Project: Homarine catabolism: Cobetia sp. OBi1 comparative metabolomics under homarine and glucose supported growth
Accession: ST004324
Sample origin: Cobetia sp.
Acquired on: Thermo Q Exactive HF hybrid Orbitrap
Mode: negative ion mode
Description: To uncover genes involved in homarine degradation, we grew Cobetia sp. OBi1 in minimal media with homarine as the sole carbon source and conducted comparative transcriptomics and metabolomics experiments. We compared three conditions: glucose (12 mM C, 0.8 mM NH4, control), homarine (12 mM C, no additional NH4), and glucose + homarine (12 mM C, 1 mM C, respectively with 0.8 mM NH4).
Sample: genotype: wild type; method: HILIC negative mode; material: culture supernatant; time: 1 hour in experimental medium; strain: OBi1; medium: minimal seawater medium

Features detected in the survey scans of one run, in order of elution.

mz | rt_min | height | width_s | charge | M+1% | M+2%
174.078 | 6.50 | 9.0e4 | 7 | - | - | -
90.009 | 6.50 | 8.8e4 | 9 | - | - | -
187.062 | 6.50 | 8.7e4 | 7 | - | - | -
84.019 | 6.50 | 8.4e4 | 9 | - | - | -
109.051 | 6.50 | 8.0e4 | 8 | - | - | -
98.035 | 6.50 | 7.4e4 | 8 | - | - | -
135.035 | 6.50 | 6.8e4 | 17 | - | - | -
228.089 | 6.50 | 5.9e4 | 7 | - | - | -
95.024 | 6.52 | 2.9e5 | 8 | - | - | -
206.163 | 6.52 | 1.2e5 | 179 | - | - | -
212.132 | 6.52 | 1.1e5 | 19 | - | - | -
299.093 | 6.52 | 8.7e4 | 6 | - | - | -
239.095 | 6.52 | 8.1e4 | 9 | - | - | -
272.884 | 6.52 | 7.8e4 | 23 | - | - | -
140.985 | 6.52 | 5.0e4 | 16 | - | - | -
87.019 | 6.53 | 8.2e4 | 57 | - | - | -
63.991 | 6.53 | 7.8e4 | 19 | - | - | -
292.892 | 6.53 | 7.6e4 | 7 | - | - | -
118.040 | 6.55 | 2.6e5 | 10 | - | - | -
124.051 | 6.55 | 2.2e5 | 16 | - | - | -
162.067 | 6.55 | 1.9e5 | 13 | - | - | -
138.019 | 6.55 | 1.8e5 | 109 | - | - | -
144.056 | 6.55 | 1.1e5 | 11 | - | - | -
190.073 | 6.55 | 1.0e5 | 12 | - | - | -
165.078 | 6.55 | 9.3e4 | 7 | - | - | -
162.078 | 6.55 | 9.2e4 | 12 | - | - | -
121.051 | 6.56 | 3.9e5 | 4 | - | - | -
150.067 | 6.56 | 3.0e5 | 13 | - | - | -
175.062 | 6.56 | 2.0e5 | 9 | - | - | -
189.078 | 6.56 | 1.4e5 | 10 | - | - | -
72.992 | 6.56 | 1.3e5 | 92 | - | - | -
94.029 | 6.56 | 1.1e5 | 27 | - | - | -
137.035 | 6.56 | 1.0e5 | 26 | - | - | -
189.983 | 6.56 | 9.3e4 | 22 | - | - | -
144.066 | 6.58 | 1.4e5 | 17 | - | - | -
208.934 | 6.58 | 9.5e4 | 26 | - | - | -
148.112 | 6.59 | 1.3e5 | 59 | - | - | -
489.035 | 6.59 | 1.1e5 | 14 | - | - | -
157.086 | 6.59 | 9.9e4 | 9 | - | - | -
96.008 | 6.59 | 8.6e4 | 71 | - | - | -
